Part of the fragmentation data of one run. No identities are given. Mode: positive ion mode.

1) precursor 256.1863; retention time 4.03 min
> mz:144.0504 int:7
> mz:146.0643 int:20
> mz:147.0700 int:18
> mz:158.0622 int:10
> mz:159.0042 int:7
> mz:159.0728 int:47
> mz:160.0559 int:9
> mz:172.0796 int:52
> mz:174.0589 int:12
> mz:175.0661 int:64
> mz:176.0746 int:6
> mz:184.0831 int:42
> mz:185.0841 int:13
> mz:186.0606 int:100
> mz:188.0761 int:8
> mz:191.0292 int:11
> mz:200.1303 int:9
> mz:231.0336 int:7

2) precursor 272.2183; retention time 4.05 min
> mz:158.0674 int:4
> mz:159.0716 int:100
> mz:160.0768 int:15
> mz:168.0851 int:7
> mz:172.0805 int:49
> mz:173.0831 int:13
> mz:175.0670 int:8
> mz:184.0783 int:55
> mz:185.0880 int:29
> mz:186.0923 int:22
> mz:187.0964 int:8
> mz:198.0964 int:8
> mz:200.1126 int:8
> mz:270.1888 int:93

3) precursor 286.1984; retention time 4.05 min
> mz:130.0648 int:17
> mz:158.0654 int:32
> mz:159.0712 int:70
> mz:160.0779 int:26
> mz:162.0564 int:28
> mz:172.0801 int:52
> mz:173.0823 int:16
> mz:174.0580 int:41
> mz:175.0663 int:94
> mz:183.0701 int:32
> mz:184.0776 int:68
> mz:185.0827 int:35
> mz:186.0840 int:29
> mz:188.0755 int:34
> mz:198.0955 int:100
> mz:228.1399 int:15
> mz:240.1453 int:21
> mz:270.1888 int:19

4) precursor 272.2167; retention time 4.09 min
> mz:159.0716 int:100
> mz:160.0753 int:15
> mz:168.0835 int:5
> mz:172.0800 int:62
> mz:173.0815 int:12
> mz:175.0644 int:14
> mz:183.0699 int:8
> mz:184.0782 int:60
> mz:185.0868 int:28
> mz:186.0937 int:22
> mz:198.0952 int:8
> mz:270.1906 int:92

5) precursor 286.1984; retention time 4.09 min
> mz:159.0724 int:80
> mz:160.0750 int:24
> mz:162.0581 int:19
> mz:172.0799 int:69
> mz:174.0576 int:23
> mz:175.0673 int:100
> mz:183.0739 int:36
> mz:184.0773 int:43
> mz:185.0806 int:19
> mz:186.0729 int:42
> mz:188.0756 int:39
> mz:189.0797 int:33
> mz:198.0943 int:90
> mz:199.1026 int:22
> mz:202.0896 int:18
> mz:212.1151 int:25
> mz:270.1977 int:19
> mz:284.2118 int:19

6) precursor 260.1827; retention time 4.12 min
> mz:146.0633 int:15
> mz:147.0710 int:18
> mz:175.0669 int:100
> mz:176.0696 int:12
> mz:186.0636 int:5
> mz:188.0737 int:26
> mz:189.0794 int:6

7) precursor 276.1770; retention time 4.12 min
> mz:145.0464 int:5
> mz:146.0620 int:18
> mz:147.0670 int:10
> mz:158.0720 int:5
> mz:159.0699 int:11
> mz:160.0703 int:5
> mz:172.0841 int:5
> mz:173.0845 int:9
> mz:174.0548 int:5
> mz:175.0653 int:56
> mz:176.0690 int:22
> mz:186.0988 int:7
> mz:188.0746 int:18
> mz:189.0765 int:5
> mz:244.1390 int:4
> mz:257.2177 int:5
> mz:273.2101 int:16
> mz:274.1826 int:100

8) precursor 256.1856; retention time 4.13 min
> mz:146.0622 int:30
> mz:147.0673 int:15
> mz:156.0728 int:9
> mz:158.0620 int:14
> mz:159.0712 int:32
> mz:160.0799 int:14
> mz:162.0538 int:15
> mz:172.0784 int:12
> mz:175.0657 int:57
> mz:184.0823 int:14
> mz:185.0859 int:20
> mz:186.0570 int:100
> mz:188.0823 int:10
> mz:198.0980 int:26
> mz:200.0708 int:14
> mz:201.0819 int:14
> mz:202.0863 int:10
> mz:238.1209 int:9

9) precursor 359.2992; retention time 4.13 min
> mz:107.0873 int:6
> mz:109.1019 int:7
> mz:146.0692 int:5
> mz:147.0725 int:5
> mz:153.1324 int:12
> mz:163.8928 int:11
> mz:175.0746 int:6
> mz:176.0659 int:5
> mz:235.1107 int:7
> mz:258.1588 int:4
> mz:260.1711 int:100
> mz:261.1719 int:17
> mz:262.1806 int:8

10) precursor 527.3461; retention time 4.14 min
> mz:160.0718 int:6
> mz:211.1403 int:9
> mz:234.2611 int:6
> mz:256.1814 int:5
> mz:258.1702 int:4
> mz:260.1674 int:5
> mz:268.1790 int:5
> mz:270.1889 int:100
> mz:271.1805 int:12
> mz:272.2055 int:12
> mz:273.2025 int:4
> mz:357.1891 int:9
> mz:358.2076 int:5
> mz:381.2772 int:8
> mz:382.2715 int:6

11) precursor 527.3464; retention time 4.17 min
> mz:103.0236 int:4
> mz:159.0731 int:7
> mz:169.0574 int:10
> mz:173.0758 int:5
> mz:211.1313 int:11
> mz:241.1499 int:6
> mz:245.0359 int:5
> mz:249.1541 int:4
> mz:260.1744 int:6
> mz:270.1878 int:100
> mz:271.1919 int:13
> mz:272.2105 int:10
> mz:357.1897 int:14
> mz:381.2540 int:6
> mz:382.2715 int:5

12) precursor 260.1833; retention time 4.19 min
> mz:146.0636 int:12
> mz:147.0713 int:20
> mz:175.0674 int:100
> mz:176.0699 int:10
> mz:186.0591 int:5
> mz:188.0740 int:21
> mz:189.0792 int:7
> mz:258.1831 int:6

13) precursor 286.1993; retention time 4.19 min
> mz:146.0639 int:21
> mz:156.0809 int:17
> mz:158.0639 int:16
> mz:159.0710 int:95
> mz:160.0785 int:21
> mz:162.0588 int:24
> mz:172.0782 int:38
> mz:174.0598 int:22
> mz:175.0661 int:52
> mz:176.0713 int:18
> mz:183.0730 int:36
> mz:184.0791 int:100
> mz:185.0848 int:22
> mz:186.0643 int:49
> mz:198.0932 int:85
> mz:199.0963 int:19
> mz:212.1115 int:19
> mz:284.2095 int:22

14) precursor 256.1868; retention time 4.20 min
> mz:130.0812 int:5
> mz:146.0652 int:7
> mz:159.0704 int:100
> mz:162.0620 int:5
> mz:168.0788 int:11
> mz:172.0788 int:30
> mz:174.0534 int:8
> mz:175.0658 int:46
> mz:176.0745 int:5
> mz:183.0654 int:6
> mz:184.0788 int:91
> mz:185.0883 int:32
> mz:186.0626 int:43
> mz:188.0675 int:18
> mz:198.0918 int:6
> mz:199.0945 int:5
> mz:200.0840 int:6
> mz:242.1513 int:5

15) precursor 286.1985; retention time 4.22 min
> mz:146.0622 int:33
> mz:158.0649 int:42
> mz:159.0721 int:100
> mz:160.0787 int:22
> mz:162.0583 int:28
> mz:172.0808 int:43
> mz:174.0623 int:14
> mz:175.0681 int:71
> mz:183.0723 int:25
> mz:184.0812 int:94
> mz:185.0868 int:19
> mz:188.0780 int:19
> mz:189.0788 int:21
> mz:198.0965 int:91
> mz:199.1005 int:21
> mz:202.0930 int:20
> mz:240.1471 int:16
> mz:284.2112 int:17

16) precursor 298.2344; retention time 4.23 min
> mz:81.0725 int:12
> mz:159.0714 int:64
> mz:160.0751 int:24
> mz:167.0092 int:9
> mz:172.0816 int:100
> mz:173.0879 int:21
> mz:174.0762 int:11
> mz:184.0843 int:9
> mz:188.0722 int:10
> mz:196.0796 int:11
> mz:198.0981 int:11
> mz:208.0899 int:12
> mz:210.0901 int:13
> mz:214.1314 int:12
> mz:215.1183 int:9
> mz:226.1289 int:11
> mz:227.0980 int:11
> mz:296.2127 int:50

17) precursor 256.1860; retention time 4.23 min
> mz:130.0632 int:11
> mz:147.0682 int:7
> mz:159.0717 int:67
> mz:160.0725 int:9
> mz:168.0818 int:8
> mz:172.0789 int:33
> mz:174.0558 int:6
> mz:175.0690 int:49
> mz:175.1544 int:5
> mz:176.0716 int:5
> mz:184.0828 int:9
> mz:186.0596 int:100
> mz:187.0650 int:9
> mz:188.0857 int:5
> mz:199.0502 int:8
> mz:200.0768 int:10
> mz:201.0872 int:8
> mz:202.0857 int:6

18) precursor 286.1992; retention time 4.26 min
> mz:146.0615 int:11
> mz:147.0730 int:12
> mz:158.0634 int:26
> mz:159.0721 int:100
> mz:160.0764 int:14
> mz:162.0593 int:22
> mz:172.0806 int:29
> mz:174.0615 int:12
> mz:175.0668 int:45
> mz:176.0742 int:11
> mz:183.0732 int:13
> mz:184.0789 int:55
> mz:185.0869 int:17
> mz:188.0721 int:28
> mz:198.0964 int:72
> mz:199.1003 int:12
> mz:212.1112 int:14
> mz:284.2018 int:11

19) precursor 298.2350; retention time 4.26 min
> mz:159.0712 int:100
> mz:171.9297 int:9
> mz:172.0815 int:71
> mz:172.8671 int:10
> mz:173.0895 int:22
> mz:175.0698 int:11
> mz:185.0855 int:11
> mz:196.0844 int:8
> mz:197.0943 int:19
> mz:198.0947 int:22
> mz:200.0675 int:12
> mz:202.0923 int:9
> mz:210.0898 int:28
> mz:212.1018 int:6
> mz:296.2108 int:28

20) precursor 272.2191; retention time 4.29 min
> mz:159.0711 int:97
> mz:160.0753 int:15
> mz:168.0843 int:6
> mz:172.0785 int:43
> mz:173.0831 int:12
> mz:175.0666 int:7
> mz:184.0792 int:72
> mz:185.0846 int:31
> mz:186.0921 int:16
> mz:198.0933 int:7
> mz:270.1892 int:100

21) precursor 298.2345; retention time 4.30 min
> mz:105.0389 int:17
> mz:129.0756 int:11
> mz:146.0612 int:14
> mz:159.0694 int:100
> mz:160.0738 int:32
> mz:172.0800 int:89
> mz:173.0843 int:25
> mz:174.0855 int:26
> mz:183.0653 int:17
> mz:185.0932 int:12
> mz:198.0968 int:22
> mz:211.0785 int:13
> mz:215.1075 int:15
> mz:225.1125 int:13
> mz:235.1102 int:14
> mz:256.1755 int:14
> mz:296.0937 int:14
> mz:296.2034 int:47

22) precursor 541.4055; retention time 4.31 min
> mz:270.1912 int:100
> mz:271.1894 int:28
> mz:272.2054 int:87
> mz:273.2097 int:14
> mz:274.2127 int:6

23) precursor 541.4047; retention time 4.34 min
> mz:268.1716 int:6
> mz:270.1870 int:100
> mz:271.1913 int:14
> mz:272.2042 int:77
> mz:273.2071 int:8

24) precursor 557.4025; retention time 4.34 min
> mz:196.9942 int:9
> mz:254.1891 int:5
> mz:270.1852 int:78
> mz:271.1831 int:13
> mz:272.2034 int:100
> mz:272.9424 int:6
> mz:273.2006 int:5
> mz:284.2028 int:7
> mz:285.2043 int:7
> mz:286.1823 int:77
> mz:287.1867 int:11
> mz:288.1939 int:53
> mz:289.1956 int:6
> mz:408.2639 int:5

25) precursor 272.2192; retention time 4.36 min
> mz:159.0719 int:97
> mz:160.0752 int:14
> mz:168.0843 int:6
> mz:172.0796 int:56
> mz:173.0848 int:10
> mz:184.0796 int:74
> mz:185.0854 int:42
> mz:186.0918 int:15
> mz:198.0952 int:8
> mz:270.1899 int:100

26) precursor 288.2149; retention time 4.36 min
> mz:146.0637 int:9
> mz:147.0699 int:6
> mz:158.0664 int:8
> mz:159.0710 int:100
> mz:160.0755 int:11
> mz:162.0612 int:13
> mz:172.0781 int:28
> mz:173.0851 int:9
> mz:175.0659 int:31
> mz:176.0724 int:12
> mz:183.0712 int:16
> mz:184.0789 int:16
> mz:185.0833 int:9
> mz:186.0901 int:24
> mz:188.0762 int:8
> mz:189.0758 int:6
> mz:198.0949 int:20
> mz:286.1844 int:75

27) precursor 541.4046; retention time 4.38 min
> mz:270.1892 int:100
> mz:271.1897 int:19
> mz:272.2041 int:65
> mz:273.2063 int:7

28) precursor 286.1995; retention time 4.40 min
> mz:146.0617 int:15
> mz:158.0627 int:32
> mz:159.0715 int:100
> mz:160.0754 int:12
> mz:162.0579 int:21
> mz:172.0792 int:32
> mz:174.0570 int:8
> mz:175.0660 int:31
> mz:176.0740 int:12
> mz:183.0722 int:19
> mz:184.0785 int:62
> mz:185.0850 int:28
> mz:186.0861 int:23
> mz:188.0719 int:12
> mz:198.0942 int:64
> mz:199.0987 int:12
> mz:212.1095 int:9
> mz:240.1401 int:11

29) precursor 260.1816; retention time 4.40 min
> mz:129.0540 int:5
> mz:130.0698 int:7
> mz:146.0634 int:6
> mz:147.0723 int:28
> mz:158.0618 int:5
> mz:161.0570 int:4
> mz:162.0536 int:5
> mz:172.0794 int:9
> mz:175.0651 int:100
> mz:176.0684 int:23
> mz:186.0639 int:13
> mz:187.0672 int:5
> mz:188.0761 int:28
> mz:189.0842 int:6
> mz:191.0551 int:4
> mz:202.0732 int:4
> mz:258.1561 int:14

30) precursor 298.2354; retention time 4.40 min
> mz:104.0484 int:6
> mz:137.1423 int:7
> mz:145.0462 int:8
> mz:159.0701 int:100
> mz:160.0750 int:11
> mz:168.0891 int:7
> mz:169.0740 int:6
> mz:172.0773 int:97
> mz:173.0841 int:52
> mz:184.0786 int:14
> mz:197.0865 int:7
> mz:198.0928 int:12
> mz:210.0972 int:15
> mz:211.1064 int:7
> mz:216.0966 int:7
> mz:240.2204 int:8
> mz:283.3139 int:8
> mz:296.2071 int:26

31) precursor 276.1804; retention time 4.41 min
> mz:147.0697 int:5
> mz:160.0746 int:5
> mz:175.0654 int:37
> mz:176.0726 int:6
> mz:188.0731 int:13
> mz:273.2072 int:8
> mz:274.1853 int:100

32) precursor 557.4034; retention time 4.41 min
> mz:185.0863 int:10
> mz:270.1895 int:60
> mz:271.1938 int:15
> mz:272.2051 int:51
> mz:273.2032 int:8
> mz:286.1839 int:100
> mz:287.1839 int:14
> mz:288.2000 int:23

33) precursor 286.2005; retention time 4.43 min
> mz:146.0630 int:10
> mz:158.0632 int:24
> mz:159.0713 int:85
> mz:160.0764 int:9
> mz:162.0581 int:20
> mz:172.0785 int:26
> mz:174.0564 int:8
> mz:175.0655 int:26
> mz:183.0727 int:24
> mz:184.0789 int:83
> mz:185.0833 int:16
> mz:188.0733 int:10
> mz:198.0952 int:100
> mz:199.0995 int:15
> mz:212.1126 int:11
> mz:226.1270 int:12
> mz:240.1392 int:7
> mz:284.2043 int:11

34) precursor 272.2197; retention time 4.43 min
> mz:159.0709 int:77
> mz:160.0746 int:14
> mz:168.0828 int:9
> mz:172.0784 int:47
> mz:173.0852 int:11
> mz:175.0654 int:10
> mz:184.0798 int:70
> mz:185.0851 int:34
> mz:186.0902 int:18
> mz:188.0741 int:4
> mz:198.0940 int:5
> mz:270.1889 int:100

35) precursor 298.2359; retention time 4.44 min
> mz:120.0422 int:4
> mz:145.0522 int:11
> mz:159.0696 int:70
> mz:160.0777 int:16
> mz:161.0828 int:7
> mz:172.0783 int:100
> mz:173.0827 int:29
> mz:175.1530 int:5
> mz:178.1437 int:4
> mz:183.0724 int:6
> mz:186.0972 int:9
> mz:198.0892 int:10
> mz:199.0923 int:6
> mz:200.1113 int:5
> mz:212.1109 int:6
> mz:228.1446 int:4
> mz:269.1812 int:4
> mz:296.2032 int:26

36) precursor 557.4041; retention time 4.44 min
> mz:159.0728 int:4
> mz:185.0757 int:6
> mz:199.1027 int:4
> mz:263.1599 int:5
> mz:270.1897 int:100
> mz:271.1887 int:15
> mz:272.2041 int:69
> mz:273.2022 int:8
> mz:284.2010 int:9
> mz:285.2371 int:5
> mz:286.1844 int:38
> mz:287.1916 int:19
> mz:288.1968 int:57
> mz:289.2029 int:8

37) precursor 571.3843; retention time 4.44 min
> mz:85.0332 int:10
> mz:121.1061 int:11
> mz:133.9731 int:12
> mz:160.0793 int:8
> mz:172.2212 int:10
> mz:198.0915 int:7
> mz:270.1861 int:9
> mz:272.2048 int:20
> mz:273.2332 int:8
> mz:284.2036 int:27
> mz:286.1845 int:100
> mz:288.1971 int:34
> mz:289.1968 int:15
> mz:298.2178 int:39
> mz:298.9631 int:9
> mz:299.2221 int:21
> mz:300.1989 int:8
> mz:471.1682 int:7

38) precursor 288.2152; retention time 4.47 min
> mz:144.0471 int:10
> mz:146.0603 int:23
> mz:147.0701 int:16
> mz:158.0644 int:17
> mz:159.0699 int:100
> mz:160.0729 int:21
> mz:162.0580 int:30
> mz:172.0780 int:43
> mz:173.0831 int:16
> mz:175.0653 int:87
> mz:176.0708 int:24
> mz:184.0799 int:35
> mz:186.0850 int:52
> mz:188.0734 int:36
> mz:189.0831 int:13
> mz:198.0967 int:32
> mz:202.0919 int:11
> mz:286.1844 int:97

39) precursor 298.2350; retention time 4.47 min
> mz:158.0630 int:8
> mz:159.0715 int:88
> mz:160.0772 int:12
> mz:162.0612 int:5
> mz:172.0786 int:100
> mz:173.0835 int:20
> mz:183.0726 int:10
> mz:184.0828 int:8
> mz:185.0803 int:6
> mz:186.0921 int:13
> mz:198.0981 int:9
> mz:200.1040 int:4
> mz:214.1234 int:5
> mz:268.1778 int:4
> mz:296.2055 int:18

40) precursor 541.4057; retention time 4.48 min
> mz:270.1881 int:100
> mz:271.1902 int:14
> mz:272.2029 int:43

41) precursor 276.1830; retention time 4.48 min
> mz:146.0615 int:6
> mz:147.0691 int:13
> mz:159.0712 int:17
> mz:160.0738 int:15
> mz:161.0769 int:7
> mz:172.0800 int:9
> mz:173.0791 int:13
> mz:175.0676 int:54
> mz:176.0710 int:11
> mz:188.0746 int:8
> mz:273.2057 int:89
> mz:274.1912 int:100

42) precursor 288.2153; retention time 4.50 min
> mz:146.0647 int:18
> mz:147.0676 int:17
> mz:158.0621 int:19
> mz:159.0712 int:99
> mz:160.0755 int:20
> mz:162.0581 int:45
> mz:172.0803 int:20
> mz:173.0895 int:9
> mz:174.0576 int:13
> mz:175.0678 int:91
> mz:176.0698 int:18
> mz:184.0788 int:17
> mz:185.0814 int:10
> mz:186.0856 int:68
> mz:188.0737 int:26
> mz:198.0933 int:16
> mz:202.0922 int:13
> mz:286.1843 int:100

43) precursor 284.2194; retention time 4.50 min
> mz:146.0627 int:22
> mz:147.0704 int:13
> mz:158.0663 int:16
> mz:159.0718 int:100
> mz:160.0750 int:13
> mz:172.0798 int:44
> mz:173.0816 int:25
> mz:174.0537 int:9
> mz:175.0671 int:57
> mz:184.0808 int:35
> mz:185.0935 int:21
> mz:186.0606 int:80
> mz:188.0674 int:10
> mz:198.0939 int:62
> mz:200.0824 int:12
> mz:202.0940 int:11
> mz:212.1122 int:11
> mz:268.1684 int:8

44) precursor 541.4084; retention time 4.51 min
> mz:270.1898 int:35
> mz:271.1924 int:8
> mz:272.2060 int:100
> mz:273.2084 int:10

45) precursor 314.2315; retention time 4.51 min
> mz:104.0680 int:31
> mz:145.0540 int:50
> mz:146.0667 int:40
> mz:147.0183 int:28
> mz:148.0480 int:30
> mz:158.0597 int:47
> mz:159.0705 int:100
> mz:162.0570 int:52
> mz:172.0773 int:63
> mz:175.0692 int:56
> mz:176.0722 int:71
> mz:177.0671 int:29
> mz:184.0827 int:75
> mz:216.1001 int:29
> mz:224.1167 int:33
> mz:296.2019 int:53
> mz:296.3246 int:28
> mz:297.2031 int:29

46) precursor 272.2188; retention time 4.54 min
> mz:159.0723 int:100
> mz:160.0752 int:12
> mz:168.0843 int:6
> mz:172.0799 int:65
> mz:173.0839 int:12
> mz:175.0654 int:7
> mz:184.0792 int:52
> mz:185.0861 int:25
> mz:186.0903 int:11
> mz:198.0948 int:4
> mz:270.1906 int:79

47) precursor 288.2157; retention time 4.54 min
> mz:146.0622 int:6
> mz:147.0703 int:5
> mz:158.0647 int:8
> mz:159.0725 int:100
> mz:160.0748 int:10
> mz:162.0586 int:21
> mz:172.0810 int:26
> mz:175.0671 int:39
> mz:176.0740 int:6
> mz:186.0920 int:33
> mz:188.0769 int:10
> mz:200.1069 int:5
> mz:214.1250 int:5
> mz:270.1873 int:6
> mz:286.1888 int:21

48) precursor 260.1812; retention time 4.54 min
> mz:104.0489 int:5
> mz:130.0705 int:9
> mz:133.0608 int:4
> mz:146.0668 int:9
> mz:147.0682 int:24
> mz:158.0656 int:11
> mz:159.0740 int:8
> mz:162.0625 int:6
> mz:175.0677 int:100
> mz:176.0713 int:11
> mz:177.0746 int:5
> mz:186.0610 int:31
> mz:188.0784 int:7
> mz:189.0700 int:5
> mz:200.1127 int:7
> mz:202.0924 int:5
> mz:216.1666 int:7
> mz:258.1559 int:9

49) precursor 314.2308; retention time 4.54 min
> mz:146.0621 int:29
> mz:158.0636 int:41
> mz:159.0724 int:91
> mz:160.0754 int:41
> mz:162.0654 int:43
> mz:171.0700 int:24
> mz:172.0815 int:100
> mz:174.0586 int:32
> mz:175.0691 int:29
> mz:176.0697 int:25
> mz:183.0744 int:44
> mz:184.0852 int:95
> mz:185.0791 int:36
> mz:186.0967 int:36
> mz:188.0709 int:37
> mz:197.0855 int:45
> mz:202.0889 int:37
> mz:312.2067 int:36

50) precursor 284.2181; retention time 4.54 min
> mz:145.0569 int:7
> mz:146.0625 int:23
> mz:147.0793 int:8
> mz:159.0718 int:78
> mz:172.0789 int:36
> mz:173.0788 int:10
> mz:174.0593 int:13
> mz:175.0666 int:46
> mz:184.0768 int:34
> mz:185.0885 int:13
> mz:186.0603 int:100
> mz:188.0728 int:14
> mz:190.0793 int:5
> mz:198.0943 int:12
> mz:202.0869 int:15
> mz:214.8004 int:7
> mz:244.1400 int:8
> mz:270.1925 int:5

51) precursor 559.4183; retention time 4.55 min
> mz:159.0740 int:4
> mz:270.1927 int:32
> mz:271.1899 int:8
> mz:272.2062 int:88
> mz:273.2065 int:22
> mz:288.2009 int:100
> mz:289.2007 int:14
> mz:298.2383 int:4
> mz:420.3730 int:5

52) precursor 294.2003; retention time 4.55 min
> mz:95.0894 int:13
> mz:130.0705 int:9
> mz:145.0547 int:10
> mz:154.0769 int:8
> mz:159.0729 int:100
> mz:168.0900 int:13
> mz:172.0824 int:28
> mz:173.0768 int:13
> mz:183.0745 int:32
> mz:184.0782 int:27
> mz:197.0916 int:9
> mz:198.0980 int:28
> mz:201.0878 int:10
> mz:209.0841 int:12
> mz:210.0984 int:44
> mz:212.1090 int:9
> mz:214.1283 int:8
> mz:235.1116 int:10

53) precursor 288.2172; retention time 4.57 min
> mz:147.0715 int:5
> mz:158.0626 int:11
> mz:159.0718 int:100
> mz:160.0745 int:8
> mz:162.0588 int:17
> mz:172.0799 int:25
> mz:173.0841 int:7
> mz:175.0672 int:30
> mz:176.0702 int:6
> mz:186.0931 int:27
> mz:188.0751 int:9
> mz:200.1095 int:4
> mz:214.1290 int:5
> mz:270.1903 int:4
> mz:286.1881 int:10

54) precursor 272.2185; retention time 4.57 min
> mz:146.0613 int:8
> mz:159.0712 int:100
> mz:160.0746 int:15
> mz:168.0853 int:5
> mz:172.0798 int:50
> mz:173.0830 int:11
> mz:175.0637 int:9
> mz:184.0794 int:54
> mz:185.0859 int:32
> mz:186.0833 int:4
> mz:270.1886 int:64

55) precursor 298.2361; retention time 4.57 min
> mz:145.0564 int:4
> mz:159.0717 int:90
> mz:160.0771 int:14
> mz:172.0790 int:100
> mz:173.0848 int:28
> mz:184.0784 int:8
> mz:185.0861 int:7
> mz:198.0959 int:7
> mz:200.1088 int:5
> mz:225.1149 int:4
> mz:296.2044 int:21

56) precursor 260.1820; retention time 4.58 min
> mz:117.0514 int:9
> mz:146.0592 int:17
> mz:147.0700 int:27
> mz:159.0691 int:9
> mz:174.0587 int:13
> mz:175.0658 int:100
> mz:176.0690 int:18
> mz:177.0739 int:10
> mz:186.0630 int:18
> mz:188.0741 int:44
> mz:189.0868 int:18
> mz:190.0962 int:9
> mz:201.0690 int:8
> mz:214.1555 int:8
> mz:231.1011 int:9
> mz:258.1542 int:16

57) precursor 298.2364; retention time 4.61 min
> mz:159.0714 int:70
> mz:160.0751 int:15
> mz:172.0796 int:100
> mz:173.0845 int:20
> mz:184.0795 int:11
> mz:185.0874 int:5
> mz:186.0968 int:7
> mz:198.0944 int:5
> mz:199.0988 int:4
> mz:210.0961 int:5
> mz:296.2031 int:19

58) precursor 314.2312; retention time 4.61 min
> mz:158.0656 int:34
> mz:159.0692 int:100
> mz:160.0792 int:54
> mz:162.0610 int:23
> mz:172.0800 int:97
> mz:173.0859 int:30
> mz:174.0589 int:35
> mz:175.0668 int:56
> mz:176.0701 int:17
> mz:183.0745 int:17
> mz:184.0773 int:37
> mz:185.0895 int:30
> mz:188.0745 int:23
> mz:198.0978 int:43
> mz:202.0869 int:22
> mz:216.1054 int:18
> mz:225.1130 int:17
> mz:296.2065 int:38

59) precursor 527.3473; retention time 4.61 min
> mz:187.0582 int:8
> mz:189.0693 int:12
> mz:211.1382 int:52
> mz:212.1391 int:18
> mz:252.1518 int:14
> mz:258.1490 int:14
> mz:287.6980 int:14
> mz:308.1710 int:7
> mz:357.1937 int:58
> mz:358.2123 int:11
> mz:359.1810 int:12
> mz:381.2644 int:100
> mz:382.2701 int:16
> mz:456.3040 int:14
> mz:483.4667 int:12

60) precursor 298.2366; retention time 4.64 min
> mz:145.0581 int:5
> mz:158.0637 int:5
> mz:159.0727 int:100
> mz:160.0772 int:15
> mz:172.0802 int:87
> mz:173.0870 int:26
> mz:184.0790 int:10
> mz:185.0845 int:4
> mz:186.0891 int:4
> mz:196.0798 int:4
> mz:198.0983 int:8
> mz:210.0971 int:6
> mz:296.2079 int:22

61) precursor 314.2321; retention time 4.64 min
> mz:158.0621 int:44
> mz:159.0711 int:87
> mz:160.0774 int:28
> mz:162.0584 int:17
> mz:172.0802 int:100
> mz:173.0865 int:27
> mz:174.0629 int:12
> mz:175.0668 int:45
> mz:176.0745 int:31
> mz:184.0778 int:30
> mz:186.0864 int:26
> mz:188.0713 int:14
> mz:196.0761 int:21
> mz:198.0981 int:20
> mz:212.1119 int:13
> mz:216.1036 int:15
> mz:226.1275 int:17
> mz:296.2053 int:26

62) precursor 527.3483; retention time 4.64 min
> mz:107.0940 int:6
> mz:163.0048 int:7
> mz:169.0496 int:6
> mz:170.0539 int:5
> mz:177.0062 int:7
> mz:187.0677 int:11
> mz:205.1024 int:9
> mz:209.0743 int:5
> mz:211.1338 int:100
> mz:212.1321 int:15
> mz:213.1401 int:5
> mz:239.0862 int:11
> mz:258.1492 int:6
> mz:272.1923 int:6
> mz:357.1889 int:71
> mz:381.2637 int:95
> mz:382.2782 int:24
> mz:431.8324 int:8

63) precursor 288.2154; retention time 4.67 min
> mz:146.0642 int:16
> mz:147.0707 int:13
> mz:159.0707 int:12
> mz:162.0595 int:4
> mz:172.0769 int:5
> mz:174.0597 int:8
> mz:175.0662 int:100
> mz:176.0713 int:14
> mz:186.0592 int:45
> mz:187.0630 int:6
> mz:188.0743 int:28
> mz:189.0809 int:7
> mz:202.0887 int:5
> mz:286.1883 int:66

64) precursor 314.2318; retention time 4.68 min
> mz:147.0802 int:11
> mz:158.0636 int:33
> mz:159.0710 int:57
> mz:160.0762 int:18
> mz:162.0560 int:33
> mz:172.0815 int:100
> mz:175.0665 int:26
> mz:184.0809 int:31
> mz:185.0890 int:16
> mz:186.0956 int:19
> mz:188.0777 int:17
> mz:196.0741 int:13
> mz:198.0956 int:15
> mz:199.1023 int:35
> mz:200.1113 int:12
> mz:224.1070 int:10
> mz:228.1356 int:10
> mz:296.1992 int:12

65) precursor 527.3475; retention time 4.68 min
> mz:116.9893 int:11
> mz:172.1464 int:7
> mz:187.0593 int:21
> mz:211.1351 int:55
> mz:212.1378 int:5
> mz:357.1942 int:55
> mz:363.2514 int:6
> mz:381.2638 int:100
> mz:382.2668 int:14
> mz:383.2771 int:15
> mz:478.2944 int:6

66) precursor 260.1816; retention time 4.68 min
> mz:93.0612 int:19
> mz:128.0496 int:20
> mz:146.0588 int:30
> mz:147.0742 int:22
> mz:159.0652 int:43
> mz:175.0671 int:100
> mz:186.0661 int:13
> mz:188.0712 int:43
> mz:198.0971 int:21
> mz:200.1040 int:55
> mz:202.0825 int:12
> mz:258.1588 int:25

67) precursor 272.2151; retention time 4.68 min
> mz:130.0699 int:12
> mz:133.0749 int:10
> mz:145.0541 int:8
> mz:158.0650 int:11
> mz:159.0707 int:89
> mz:160.0816 int:24
> mz:168.0810 int:10
> mz:169.0908 int:10
> mz:172.0773 int:77
> mz:173.0834 int:28
> mz:175.0672 int:27
> mz:184.0799 int:85
> mz:185.0837 int:48
> mz:186.0835 int:9
> mz:188.0713 int:11
> mz:200.0668 int:14
> mz:202.0915 int:10
> mz:270.1892 int:100

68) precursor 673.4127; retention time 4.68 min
> mz:170.0619 int:11
> mz:171.1443 int:8
> mz:211.1286 int:23
> mz:212.1359 int:12
> mz:295.1517 int:8
> mz:296.1711 int:8
> mz:315.1107 int:57
> mz:316.1171 int:15
> mz:333.1156 int:31
> mz:359.1982 int:9
> mz:381.2610 int:100
> mz:382.2631 int:32
> mz:410.1743 int:8
> mz:419.1827 int:9
> mz:468.3235 int:12
> mz:503.2419 int:51
> mz:527.3180 int:35
> mz:528.3291 int:13

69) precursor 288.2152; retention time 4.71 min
> mz:146.0643 int:14
> mz:147.0719 int:18
> mz:159.0699 int:7
> mz:172.0787 int:7
> mz:174.0598 int:7
> mz:175.0664 int:100
> mz:176.0704 int:11
> mz:186.0590 int:56
> mz:187.0619 int:6
> mz:188.0741 int:36
> mz:286.1872 int:76

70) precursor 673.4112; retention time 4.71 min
> mz:111.0479 int:13
> mz:129.0613 int:17
> mz:211.1368 int:12
> mz:212.1451 int:18
> mz:280.1257 int:15
> mz:285.1086 int:12
> mz:315.1080 int:100
> mz:316.1059 int:15
> mz:322.3514 int:14
> mz:333.1237 int:31
> mz:357.1851 int:15
> mz:381.2664 int:84
> mz:382.2640 int:15
> mz:383.2683 int:23
> mz:384.2856 int:14
> mz:503.2469 int:61
> mz:527.3185 int:52
> mz:529.3279 int:12

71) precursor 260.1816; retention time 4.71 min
> mz:146.0614 int:25
> mz:147.0646 int:47
> mz:159.0732 int:23
> mz:162.0579 int:13
> mz:172.0795 int:18
> mz:174.0585 int:22
> mz:175.0661 int:100
> mz:176.0911 int:15
> mz:186.0623 int:16
> mz:188.0747 int:54
> mz:189.0866 int:15
> mz:202.0914 int:15
> mz:258.1765 int:13

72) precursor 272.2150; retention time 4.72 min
> mz:144.0883 int:14
> mz:156.0806 int:9
> mz:157.0936 int:10
> mz:158.0618 int:7
> mz:159.0702 int:100
> mz:160.0755 int:11
> mz:168.0861 int:16
> mz:171.1109 int:8
> mz:172.0750 int:45
> mz:174.1006 int:8
> mz:175.0691 int:36
> mz:184.0807 int:54
> mz:185.0832 int:40
> mz:186.0700 int:10
> mz:188.0841 int:10
> mz:269.1609 int:10
> mz:270.1911 int:72

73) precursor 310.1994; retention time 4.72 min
> mz:158.0588 int:14
> mz:159.0709 int:34
> mz:160.0797 int:6
> mz:162.0555 int:13
> mz:172.0806 int:17
> mz:175.0607 int:9
> mz:184.0799 int:100
> mz:185.0849 int:22
> mz:186.0877 int:16
> mz:188.0779 int:17
> mz:196.0791 int:13
> mz:198.0949 int:12
> mz:209.0869 int:7
> mz:210.1025 int:8
> mz:217.0703 int:9
> mz:222.1007 int:6
> mz:224.1133 int:13
> mz:226.1181 int:8

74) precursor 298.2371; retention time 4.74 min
> mz:159.0712 int:88
> mz:160.0748 int:10
> mz:172.0790 int:100
> mz:173.0836 int:23
> mz:184.0783 int:10
> mz:185.0851 int:5
> mz:186.0936 int:7
> mz:198.0941 int:7
> mz:296.2025 int:6

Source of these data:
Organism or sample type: Pseudomonas aeruginosa
MS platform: microTOF LC
Sample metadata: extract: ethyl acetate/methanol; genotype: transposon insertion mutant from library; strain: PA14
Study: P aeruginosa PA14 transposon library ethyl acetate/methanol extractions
